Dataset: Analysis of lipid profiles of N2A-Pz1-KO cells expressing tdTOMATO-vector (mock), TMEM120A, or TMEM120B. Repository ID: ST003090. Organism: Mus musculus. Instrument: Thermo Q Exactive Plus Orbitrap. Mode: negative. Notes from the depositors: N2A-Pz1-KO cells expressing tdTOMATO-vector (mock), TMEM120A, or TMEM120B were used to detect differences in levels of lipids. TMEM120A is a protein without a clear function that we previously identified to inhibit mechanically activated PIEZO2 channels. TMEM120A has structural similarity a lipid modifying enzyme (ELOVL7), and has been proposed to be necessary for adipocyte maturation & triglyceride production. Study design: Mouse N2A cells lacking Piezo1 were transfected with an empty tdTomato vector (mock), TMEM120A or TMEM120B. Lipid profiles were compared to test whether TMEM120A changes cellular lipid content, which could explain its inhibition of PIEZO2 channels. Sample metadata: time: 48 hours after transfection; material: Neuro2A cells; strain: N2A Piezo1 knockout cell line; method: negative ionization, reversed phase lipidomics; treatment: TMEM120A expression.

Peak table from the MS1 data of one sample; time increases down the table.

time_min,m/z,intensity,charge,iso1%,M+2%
13.59,703.5212,1.0e5,-,-,-
13.59,914.6511,8.1e4,-,-,-
13.60,447.3453,2.3e5,-,-,-
13.60,902.6510,7.6e4,-,-,-
13.60,699.5171,7.5e4,-,-,-
13.60,1137.7374,5.3e4,-,-,-
13.60,727.5289,4.0e5,1,34,-
13.60,367.3490,2.8e5,-,-,-
13.60,832.5993,2.7e5,1,24,-
13.60,934.6384,2.5e5,1,54,-
13.60,490.8915,1.7e5,-,-,-
13.60,401.3442,1.6e5,-,-,-
13.60,427.3598,1.5e5,-,-,-
13.60,788.5828,1.1e5,-,-,-
13.60,635.4122,7.9e4,-,-,-
13.60,770.9621,6.8e4,-,-,-
13.61,1173.7619,3.5e5,1,82,-
13.61,851.6035,2.0e5,-,-,-
13.61,513.4885,1.8e5,1,50,-
13.61,1130.2478,1.6e5,2,79,-
13.61,884.6029,1.0e5,-,-,-
13.61,445.3511,8.9e4,-,-,-
13.61,1098.9077,7.7e4,1,86,-
13.61,901.6197,5.9e4,-,-,-
13.61,284.2593,5.7e4,-,-,-
13.62,786.6123,2.2e5,1,42,-
13.62,591.5717,1.8e5,1,52,-
13.62,818.0183,8.2e4,-,-,-
13.62,1142.2473,7.7e4,-,-,-
13.62,479.3226,5.8e4,-,-,-
13.62,211.1339,5.4e4,-,-,-
13.63,764.5828,2.5e5,-,-,-
13.63,1163.7521,1.4e5,-,-,-
13.63,579.3937,1.3e5,-,-,-
13.63,515.4295,8.2e4,-,-,-
13.63,427.0535,5.9e4,-,-,-
13.63,805.6088,4.9e4,-,-,-
13.64,1143.2545,3.2e5,-,-,-
13.64,745.5557,1.2e5,-,-,-
13.64,313.0783,8.8e4,-,-,-
13.64,864.6144,5.5e4,-,-,-
13.65,430.8706,2.2e5,-,-,-
13.65,696.4882,1.8e5,-,-,-
13.65,259.9991,1.6e5,-,-,-
13.65,470.3704,9.2e4,-,-,-
13.66,952.2667,2.1e5,1,35,32
13.66,240.9833,1.5e5,-,-,-
13.66,697.4913,1.5e5,-,-,-
13.66,511.4840,1.3e5,-,-,-
13.66,1164.7553,1.3e5,-,-,-
13.66,432.8673,1.1e5,-,-,-
13.66,382.3771,5.1e4,-,-,-
13.66,1143.7571,3.8e5,1,13,-
13.66,288.9942,1.0e5,-,-,-
13.66,797.5505,1.0e5,-,-,-
13.67,651.9481,1.2e5,-,-,-
13.67,1124.9230,8.5e4,-,-,-
13.67,651.9122,8.5e4,-,-,-
13.68,1142.7532,2.3e5,-,-,-
13.68,227.0539,8.8e4,-,-,-
13.69,881.6133,3.5e5,1,30,-
13.69,960.3527,1.2e5,-,-,-
13.69,482.3273,1.1e5,-,-,-
13.69,881.6608,8.7e4,-,-,-
13.69,916.2876,7.1e4,-,-,-
13.70,820.7771,1.5e5,1,38,-
13.70,796.5490,1.5e5,-,-,-
13.70,902.8570,1.5e5,1,88,-
13.70,325.3109,1.3e5,-,-,-
13.70,817.8410,9.1e4,-,-,-
13.70,943.6312,6.1e4,-,-,-
13.71,1144.2583,1.7e5,-,-,-
13.71,962.1678,1.6e5,-,-,-
13.71,777.5288,1.4e5,-,-,-
13.71,383.3528,9.8e4,-,-,-
13.71,699.4797,8.0e4,-,-,-
13.72,753.5297,3.4e5,-,-,-
13.72,702.5078,3.3e5,-,-,-
13.72,1098.6241,1.3e5,-,-,-
13.72,730.5299,1.3e5,-,-,-
13.72,269.2121,1.0e5,-,-,-
13.72,857.6134,9.5e4,-,-,-
13.73,661.5560,3.1e5,1,53,-
13.73,537.5076,2.7e5,1,34,-
13.73,698.5142,2.0e5,1,63,-
13.73,650.4032,1.9e5,-,-,-
13.73,801.5864,1.5e5,-,-,-
13.73,293.1755,1.1e5,-,-,-
13.73,609.9017,1.0e5,-,-,-
13.73,688.5379,8.1e4,-,-,-
13.73,744.5241,6.1e4,-,-,-
13.73,599.5349,3.5e5,-,-,-
13.73,411.3841,3.3e5,1,41,-
13.73,848.6228,3.0e5,-,-,-
13.73,536.4947,2.6e5,-,-,-
13.73,877.6190,2.3e5,-,-,-
13.73,648.4970,2.1e5,-,-,-
13.73,634.4087,1.9e5,-,-,-
13.73,793.5474,1.9e5,-,-,-
13.73,257.2395,1.5e5,-,-,-
13.73,270.2518,9.8e4,-,-,-
13.73,736.5288,9.0e4,-,-,-
13.73,802.5435,8.8e4,-,-,-
13.73,288.9976,6.6e4,-,-,-
13.73,233.1029,6.3e4,-,-,-
13.74,242.1761,3.9e5,-,-,-
13.74,880.6580,3.4e5,-,-,-
13.74,677.5527,2.7e5,-,-,-
13.74,285.2708,2.4e5,-,-,-
13.74,727.5396,1.9e5,-,-,-
13.74,293.1777,1.5e5,-,-,-
13.74,267.2327,6.8e4,-,-,-
13.75,698.2697,3.8e5,-,-,-
13.75,776.5260,3.1e5,-,-,-
13.75,847.5850,2.3e5,-,-,-
13.75,313.1643,1.4e5,-,-,-
13.75,284.2712,1.3e5,-,-,-
13.75,211.0975,1.2e5,-,-,-
13.75,242.2206,8.4e4,-,-,-
13.76,425.3634,1.5e5,-,-,-
13.76,960.6573,1.4e5,-,-,-
13.76,478.2936,1.1e5,-,-,-
13.77,791.6027,3.5e5,-,-,-
13.77,819.0533,3.5e5,1,34,-
13.77,961.0218,3.3e5,2,99,-
13.77,453.3947,2.5e5,-,-,-
13.77,758.2907,2.2e5,-,-,-
13.77,692.5154,2.0e5,-,-,-
13.77,687.5348,1.9e5,-,-,-
13.77,974.6733,1.6e5,2,86,-
13.77,315.2538,1.6e5,-,-,-
13.77,524.0237,1.4e5,-,-,-
13.77,421.4048,1.1e5,-,-,-
13.78,1015.5334,3.1e5,-,-,-
13.78,661.5173,2.9e5,1,44,-
13.78,581.3715,2.0e5,2,71,-
13.78,770.5589,1.6e5,-,-,-
13.78,738.2816,1.6e5,-,-,-
13.78,537.4972,1.3e5,-,-,-
13.78,962.1683,1.1e5,-,-,-
13.79,856.6099,2.7e5,1,76,-
13.79,778.2981,1.6e5,-,-,-
13.79,623.9173,1.6e5,-,-,-
13.79,297.2434,1.1e5,-,-,-
13.79,720.5363,1.6e5,-,-,-
13.79,213.1859,1.4e5,-,-,-
13.79,796.5468,1.3e5,-,-,-
13.79,327.1799,1.1e5,-,-,-
13.80,663.5718,2.2e5,-,-,-
13.80,253.2172,2.2e5,-,-,-
13.80,257.2395,1.5e5,-,-,-
13.80,699.2725,1.4e5,-,-,-
13.80,883.3363,1.2e5,-,-,-
13.81,904.6663,3.4e5,-,-,-
13.81,779.5449,2.2e5,-,-,-
13.81,277.1807,2.1e5,-,-,-
13.81,678.5558,1.5e5,-,-,-
13.81,799.5329,1.2e5,-,-,-
13.82,823.2891,3.6e5,-,-,-
13.82,241.2172,3.1e5,-,-,-
13.82,703.5290,2.1e5,-,-,-
13.82,282.2518,2.1e5,-,-,-
13.82,712.5300,2.0e5,1,45,-
13.82,880.6316,1.5e5,1,78,-
13.82,598.4771,1.5e5,-,-,-
13.82,966.2233,1.4e5,-,-,-
13.82,759.5023,1.1e5,-,-,-
13.82,239.1288,1.0e5,-,-,-
13.83,820.5647,2.8e5,-,-,-
13.83,919.6294,2.6e5,-,-,-
13.83,770.5724,2.4e5,1,59,-
13.83,704.5268,1.7e5,-,-,-
13.83,798.3038,1.6e5,-,-,-
13.83,293.1791,1.3e5,-,-,-
13.84,798.5283,2.9e5,-,-,-
13.84,905.6701,2.6e5,-,-,-
13.84,699.4795,1.4e5,-,-,-
13.84,801.5865,1.3e5,-,-,-
13.84,473.3996,1.3e5,-,-,-
13.84,636.4241,9.9e4,-,-,-
13.85,310.2750,3.1e5,-,-,-
13.85,729.5444,2.4e5,-,-,-
13.85,862.5581,9.0e4,-,-,-
13.85,853.6186,3.5e5,-,-,-
13.85,326.1873,3.3e5,-,-,-
13.85,746.5518,1.7e5,-,-,-
13.85,872.5456,1.7e5,-,-,-
13.85,382.3768,1.2e5,-,-,-
13.85,269.2120,1.1e5,-,-,-
13.86,1164.7555,1.0e5,-,-,-
13.86,747.5176,1.0e5,-,-,-
13.87,824.5428,3.0e5,1,65,-
13.87,380.3612,1.6e5,-,-,-
13.87,467.4103,1.2e5,-,-,-
13.87,597.4729,1.0e5,-,-,-
13.88,840.6157,2.0e5,-,-,-
13.88,839.5670,1.1e5,-,-,-
13.89,599.5445,2.0e5,-,-,-
13.89,1165.7658,1.2e5,-,-,-
13.89,297.2433,1.1e5,-,-,-
